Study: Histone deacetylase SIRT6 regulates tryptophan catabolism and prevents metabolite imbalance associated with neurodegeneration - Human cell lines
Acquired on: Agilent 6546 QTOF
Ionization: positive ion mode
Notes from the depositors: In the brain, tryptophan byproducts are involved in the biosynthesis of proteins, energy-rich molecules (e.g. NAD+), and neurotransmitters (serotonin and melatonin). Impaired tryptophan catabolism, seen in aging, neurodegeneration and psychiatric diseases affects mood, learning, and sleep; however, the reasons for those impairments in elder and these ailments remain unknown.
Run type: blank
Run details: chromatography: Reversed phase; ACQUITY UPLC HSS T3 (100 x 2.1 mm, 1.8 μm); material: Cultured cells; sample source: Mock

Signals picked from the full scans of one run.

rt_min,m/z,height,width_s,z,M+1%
1.80,81.520,1.6e5,16,-,-
1.80,182.985,8.1e4,13,1,7
1.83,133.072,1.1e5,6,-,-
1.83,194.117,9.4e4,5,-,-
1.85,61.039,2.5e5,24,-,-
1.85,142.932,1.0e5,6,-,-
1.87,293.097,1.6e5,6,1,14
1.87,190.071,1.2e5,5,1,10
1.87,270.111,8.7e4,6,1,10
1.89,127.015,1.2e5,4,-,-
1.89,97.005,9.7e4,5,-,-
2.05,234.946,1.1e5,19,-,-
2.10,89.506,1.9e5,16,-,-
2.12,60.044,1.6e5,23,-,-
2.14,88.039,9.2e4,5,-,-
2.16,158.961,3.1e5,15,-,-
2.16,79.021,2.8e5,4,-,-
2.16,81.520,1.5e5,18,-,-
2.16,148.060,1.1e5,6,-,-
2.16,141.958,8.6e4,13,1,5
2.16,158.002,8.5e4,14,-,-
2.16,186.956,7.6e4,13,1,7
2.18,213.134,9.4e4,5,-,-
2.20,192.159,1.0e6,6,1,10
2.20,343.153,7.6e5,4,1,14
2.20,226.074,1.4e5,5,-,-
2.20,134.081,1.2e5,5,-,-
2.20,196.099,7.8e4,5,-,-
2.22,72.081,1.8e7,5,1,5
2.22,119.090,8.5e6,6,1,8
2.22,235.165,9.8e5,5,1,12
2.22,548.178,3.9e5,4,1,20
2.22,140.068,3.2e5,6,1,6
2.22,317.192,2.4e5,5,1,17
2.22,333.132,1.3e5,4,-,-
2.22,205.093,1.2e5,5,-,-
2.22,453.081,1.1e5,6,1,13
2.22,763.223,1.0e5,4,-,-
2.22,327.157,9.6e4,8,-,-
2.22,257.146,9.1e4,6,1,14
2.22,73.077,7.9e4,6,-,-
2.24,118.088,4.1e7,9,-,-
2.24,123.055,4.2e6,5,1,7
2.24,241.166,2.8e6,5,1,14
2.24,139.050,1.3e6,5,1,7
2.24,130.050,5.1e5,6,1,6
2.24,202.180,4.5e5,5,1,14
2.24,182.081,3.3e5,5,1,12
2.24,224.149,2.7e5,5,1,12
2.24,247.128,2.6e5,5,1,12
2.24,198.123,1.9e5,5,1,12
2.24,233.982,8.1e4,6,-,-
2.24,130.086,7.9e4,6,-,-
2.24,247.139,7.7e4,5,-,-
2.28,132.102,1.3e6,6,1,7
2.28,86.096,1.1e5,6,-,-
2.35,162.112,1.3e5,5,1,9
2.41,132.102,3.6e6,5,1,7
2.41,86.096,2.5e5,5,1,5
2.45,151.096,5.1e5,6,1,9
2.45,173.078,4.2e5,6,1,7
2.45,168.123,2.8e5,6,1,7
2.45,172.096,1.7e5,5,-,-
2.51,61.039,2.6e5,51,-,-
2.68,198.052,4.1e5,5,1,7
2.68,241.058,3.2e5,6,1,9
2.68,181.026,1.5e5,5,-,-
2.68,122.096,1.4e5,6,1,9
2.68,203.007,1.0e5,6,1,6
2.70,173.092,9.1e4,6,1,11
2.76,169.097,2.1e5,5,1,8
2.91,157.097,9.2e4,6,1,6
2.91,186.123,7.5e4,6,1,12
2.97,100.112,1.4e5,6,1,8
2.97,186.112,1.2e5,6,1,11
3.06,186.956,7.5e4,55,-,-
3.08,244.190,9.4e4,6,1,15
3.10,158.961,3.9e5,55,1,5
3.10,158.002,1.4e5,55,-,-
3.12,157.083,1.5e5,5,1,8
3.14,81.520,2.8e5,56,-,-
3.14,73.532,8.1e4,55,-,-
3.25,115.039,1.6e7,6,1,6
3.25,133.049,3.5e6,6,1,6
3.25,87.044,2.4e6,6,1,5
3.25,155.031,1.2e6,8,1,6
3.25,122.081,5.8e5,95,1,5
3.25,450.045,5.3e5,5,1,22
3.25,319.010,5.0e5,8,1,15
3.25,227.995,3.1e5,9,1,11
3.25,318.003,3.0e5,8,-,-
3.25,435.080,2.3e5,5,1,19
3.25,421.091,1.7e5,6,1,20
3.25,152.023,1.6e5,8,2,12
3.25,289.049,1.4e5,8,1,13
3.25,303.038,1.4e5,8,1,13
3.25,150.076,9.8e4,8,1,8
3.25,692.955,9.2e4,9,1,24
3.25,287.061,9.1e4,8,1,28
3.25,419.103,8.7e4,6,1,32
3.27,309.055,1.1e5,9,1,12
3.27,106.515,9.5e4,10,-,-
3.29,140.068,4.1e5,14,1,6
3.35,99.044,1.5e5,5,1,7
3.43,217.104,1.6e6,6,1,9
3.43,195.122,7.1e5,5,1,10
3.43,212.149,1.8e5,6,1,10
3.48,153.138,8.2e4,8,1,12
3.50,166.086,1.3e6,6,1,10
3.56,100.075,5.2e5,6,1,6
3.56,122.057,2.3e5,6,1,7
3.66,206.138,8.1e5,5,1,10
3.66,228.120,4.4e5,5,1,12
3.66,433.251,8.0e4,5,1,21
3.68,141.958,1.0e5,223,-,-
3.73,231.083,1.1e5,5,1,9
3.77,157.083,7.5e5,6,1,7
3.77,152.128,1.3e5,5,-,-
3.77,135.101,1.0e5,6,1,7
3.77,59.049,1.0e5,6,-,-
3.79,89.507,3.7e5,378,-,-
4.10,181.072,8.4e4,6,1,10
4.16,117.091,8.1e4,6,-,-
4.27,199.987,8.6e4,367,-,-
4.31,157.083,1.1e6,8,1,7
4.31,59.049,1.4e5,6,1,4
4.33,152.128,1.5e5,8,1,8
4.33,135.101,1.5e5,8,1,8
4.33,117.091,8.3e4,8,-,-
4.44,158.961,4.2e5,368,1,5
4.50,186.956,8.2e4,382,-,-
4.69,182.985,1.4e5,292,-,-
5.23,261.131,2.0e6,8,1,12
5.23,239.149,9.7e5,8,1,12
5.23,256.175,9.1e5,8,1,12
5.33,157.083,2.0e5,8,1,7
5.33,135.101,1.6e5,8,1,7
5.40,158.003,2.2e5,328,-,-
5.44,81.520,3.8e5,393,-,-
5.69,61.007,1.0e5,471,-,-
5.77,275.109,8.7e4,6,1,12
5.77,143.106,7.9e4,9,1,11
5.79,183.099,1.6e5,9,1,10
5.98,181.072,9.3e4,6,1,10
6.27,282.228,1.8e5,6,1,19
6.42,146.081,3.4e5,6,1,8
6.42,100.075,8.9e4,6,1,7
6.48,205.097,2.7e5,6,1,13
6.52,114.091,1.7e6,6,1,8
6.52,136.073,7.2e5,6,1,8
6.65,305.157,3.0e6,6,1,16
6.65,300.201,2.9e6,6,1,16
6.65,283.175,1.1e6,6,1,14
6.65,321.130,1.3e5,6,1,16
6.65,161.064,1.0e5,6,2,15
6.71,316.211,8.2e4,6,1,18
6.73,269.196,1.6e5,5,1,17
6.82,102.091,1.8e5,5,1,6
6.82,319.136,7.7e4,6,1,17
6.88,275.146,1.1e5,6,1,14
7.00,130.159,3.9e6,5,1,9
7.03,344.228,6.3e6,5,1,16
7.03,349.183,4.1e6,5,1,17
7.03,327.201,1.3e6,5,1,17
7.03,365.156,2.4e5,5,1,18
7.09,869.892,1.3e5,9,1,18
7.09,870.035,1.3e5,8,1,10
7.09,870.178,1.3e5,8,1,9
7.09,869.749,1.1e5,8,1,35
7.09,870.322,9.7e4,9,-,-
7.09,869.606,9.2e4,8,1,64
7.09,870.464,8.5e4,6,-,-
7.17,178.061,2.4e5,5,1,8
7.19,265.202,1.8e5,14,1,21
7.21,316.211,1.7e5,6,1,20
7.23,171.099,1.0e6,6,1,8
7.23,149.117,6.2e5,5,1,9
7.23,195.087,1.9e5,5,1,11
7.23,166.143,1.3e5,6,1,9
7.23,73.065,1.2e5,6,-,-
7.25,281.196,8.0e4,6,1,17
7.28,388.254,8.3e6,5,1,17
7.28,393.209,4.6e6,5,1,20
7.28,371.227,1.4e6,5,1,18
7.28,409.183,3.1e5,5,1,20
7.28,243.091,9.6e4,5,-,-
7.38,73.065,7.8e4,5,-,-
7.40,477.229,8.2e4,5,1,22
7.44,432.281,9.1e6,6,1,20
7.44,437.236,4.9e6,6,1,21
7.44,415.253,1.6e6,6,1,21
7.44,453.209,3.3e5,6,1,22
7.44,283.212,2.2e5,6,1,18
7.46,243.091,5.5e5,5,1,12
7.46,360.169,1.4e5,5,1,19
7.53,209.128,1.3e5,5,1,16
7.55,521.256,1.1e5,6,1,25
7.55,516.300,1.0e5,5,1,27
7.55,73.532,9.3e4,484,-,-
7.57,282.191,2.0e5,6,1,17
